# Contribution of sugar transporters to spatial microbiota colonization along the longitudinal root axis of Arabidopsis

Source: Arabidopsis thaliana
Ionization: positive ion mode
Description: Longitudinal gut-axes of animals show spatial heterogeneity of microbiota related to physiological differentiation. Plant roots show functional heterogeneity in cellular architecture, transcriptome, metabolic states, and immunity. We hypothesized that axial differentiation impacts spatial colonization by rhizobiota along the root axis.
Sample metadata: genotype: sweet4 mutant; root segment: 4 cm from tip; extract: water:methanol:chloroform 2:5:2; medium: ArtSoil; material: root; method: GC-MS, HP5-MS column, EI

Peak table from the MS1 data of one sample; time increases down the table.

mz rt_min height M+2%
140.1 7.99 4.2e3 -
113.1 7.99 3.4e3 -
112.0 7.99 2.5e3 -
99.1 7.99 4.5e3 -
84.1 7.99 2.7e3 -
100.0 7.99 1.3e4 -
128.0 7.99 4.7e3 -
86.0 7.99 3.8e3 -
129.0 7.99 3.4e3 -
142.1 7.99 2.5e3 -
102.0 7.99 1.8e3 -
246.1 7.99 5.6e3 14
101.0 7.99 3.0e3 -
114.0 7.99 1.8e3 -
169.0 8.03 1.0e4 12
193.1 8.03 8.6e3 -
133.0 8.05 1.6e4 -
105.0 8.05 7.7e3 -
169.0 8.08 9.1e3 -
227.0 8.09 3.7e3 12
211.0 8.10 9.0e3 10
255.0 8.10 2.9e3 12
159.0 8.11 2.9e3 -
180.0 8.15 4.1e3 -
379.0 8.15 2.7e3 -
248.9 8.16 5.6e3 -
207.0 8.16 1.1e4 13
265.0 8.16 8.9e3 26
250.9 8.16 2.1e3 -
135.0 8.18 4.9e3 -
101.0 8.18 3.7e3 -
74.0 8.18 1.5e4 -
100.0 8.18 1.3e4 -
191.1 8.18 1.3e4 -
87.0 8.18 1.1e4 -
132.0 8.18 1.0e4 -
133.0 8.18 8.0e3 -
204.1 8.18 7.5e3 10
155.0 8.18 4.8e3 -
64.0 8.18 4.7e3 -
157.0 8.18 4.5e3 -
66.9 8.18 3.0e3 -
87.9 8.18 2.6e3 -
186.1 8.19 1.1e4 -
114.0 8.19 5.2e3 -
101.9 8.19 2.1e3 -
174.1 8.19 1.4e4 -
86.0 8.19 3.8e3 -
209.0 8.21 2.2e3 -
97.0 8.24 2.4e3 -
144.0 8.25 2.8e3 -
248.0 8.26 4.2e3 19
103.0 8.28 1.2e4 -
101.0 8.28 7.8e3 -
89.0 8.28 4.2e3 -
88.0 8.28 4.0e3 -
180.0 8.28 8.9e3 -
106.0 8.28 5.3e3 -
145.0 8.28 3.4e3 -
61.0 8.28 2.1e3 -
100.0 8.28 6.3e3 -
95.1 8.28 2.8e3 -
205.0 8.28 2.8e3 -
98.0 8.32 3.6e3 -
194.0 8.32 5.0e3 -
110.0 8.33 1.4e4 -
336.0 8.33 8.0e3 11
241.0 8.33 4.6e3 -
227.0 8.33 2.4e3 -
210.9 8.33 2.1e3 -
242.0 8.33 2.4e3 -
155.1 8.35 4.2e3 -
112.1 8.35 2.9e3 -
113.1 8.36 7.0e3 -
144.1 8.36 1.9e3 -
217.0 8.37 2.0e3 22
140.1 8.40 3.2e3 -
142.0 8.42 1.9e3 -
133.0 8.42 1.0e4 -
63.0 8.42 3.1e3 -
143.0 8.42 2.7e3 -
119.1 8.42 1.5e4 -
105.0 8.42 1.3e4 -
64.1 8.42 1.1e4 -
128.0 8.42 1.1e4 -
159.1 8.42 1.1e4 -
129.1 8.42 8.7e3 -
145.1 8.42 7.5e3 -
118.1 8.42 4.9e3 -
104.0 8.42 3.6e3 -
160.1 8.42 3.4e3 -
102.0 8.42 2.7e3 -
66.9 8.42 2.5e3 -
89.0 8.43 2.6e3 -
188.0 8.44 1.8e3 -
114.0 8.44 1.8e3 -
103.0 8.44 1.0e4 -
144.0 8.44 8.6e3 -
146.1 8.44 7.3e3 -
100.0 8.44 6.0e3 -
113.1 8.45 6.9e3 -
219.1 8.45 6.1e3 15
234.1 8.45 4.6e3 -
112.0 8.45 2.6e3 -
140.1 8.45 3.1e3 -
70.1 8.45 8.1e3 -
155.1 8.45 5.9e3 -
97.1 8.45 3.7e3 -
61.0 8.45 2.3e3 -
154.1 8.45 1.8e3 -
99.1 8.46 1.1e4 -
84.1 8.46 9.9e3 -
141.1 8.46 7.3e3 -
96.0 8.46 2.1e3 -
98.1 8.46 3.7e3 -
67.0 8.46 2.5e3 -
157.0 8.46 1.8e3 -
299.0 8.47 2.7e3 -
228.0 8.48 3.7e3 -
125.1 8.49 3.2e3 -
171.1 8.50 4.6e3 -
211.1 8.50 2.5e3 -
186.0 8.52 2.8e3 -
133.0 8.57 1.3e4 -
114.1 8.57 5.5e3 -
172.1 8.57 4.3e3 -
262.1 8.57 8.7e3 17
87.0 8.57 4.1e3 -
188.0 8.57 2.8e3 -
88.0 8.57 2.1e3 -
144.0 8.57 1.7e3 -
189.0 8.58 2.5e3 -
259.0 8.58 4.3e3 11
180.0 8.58 2.3e3 -
201.1 8.61 2.7e3 -
100.0 8.62 3.7e3 -
232.1 8.62 5.6e3 -
142.1 8.62 2.1e3 -
260.1 8.62 2.6e3 -
111.0 8.64 3.1e3 -
99.1 8.64 1.5e4 -
84.1 8.64 1.3e4 -
155.1 8.64 9.0e3 -
83.1 8.64 6.0e3 -
156.1 8.64 5.7e3 -
112.1 8.64 5.4e3 -
68.0 8.64 2.3e3 -
113.1 8.64 1.6e4 -
70.1 8.64 1.5e4 -
126.0 8.64 1.1e4 -
173.1 8.64 6.7e3 -
128.1 8.64 5.2e3 -
98.1 8.64 4.3e3 -
169.0 8.64 3.7e3 -
97.0 8.64 3.1e3 -
82.0 8.64 2.8e3 -
141.0 8.64 2.2e3 -
101.0 8.65 1.5e4 -
293.1 8.65 1.2e4 27
154.0 8.65 1.8e3 -
89.0 8.65 1.6e4 -
175.0 8.65 1.5e4 -
217.1 8.65 1.5e4 -
373.1 8.65 7.0e3 -
88.0 8.65 4.6e3 -
174.0 8.65 2.3e3 -
263.0 8.65 2.1e3 -
171.0 8.65 1.9e3 -
120.0 8.66 1.4e4 -
102.0 8.66 8.6e3 -
91.0 8.66 7.7e3 -
93.0 8.66 2.5e3 -
312.1 8.66 2.4e3 -
95.0 8.66 1.8e3 -
107.0 8.66 1.7e4 22
239.0 8.66 1.6e4 28
145.0 8.66 1.6e4 -
161.0 8.66 1.0e4 -
176.0 8.66 9.6e3 -
387.2 8.66 7.7e3 23
287.0 8.66 7.5e3 7
89.8 8.66 6.3e3 -
106.0 8.66 6.0e3 -
139.0 8.66 5.4e3 -
237.0 8.66 5.2e3 -
143.0 8.66 4.2e3 -
252.0 8.66 4.1e3 -
96.0 8.66 3.3e3 -
162.0 8.66 2.9e3 -
311.1 8.66 3.1e3 -
374.1 8.66 2.6e3 -
215.0 8.66 2.5e3 -
281.0 8.66 2.4e3 -
386.1 8.66 2.1e3 -
184.9 8.66 1.8e3 -
92.0 8.66 1.8e3 -
224.0 8.70 4.2e3 -
110.0 8.70 4.0e3 -
254.0 8.70 3.4e3 -
238.0 8.70 3.2e3 -
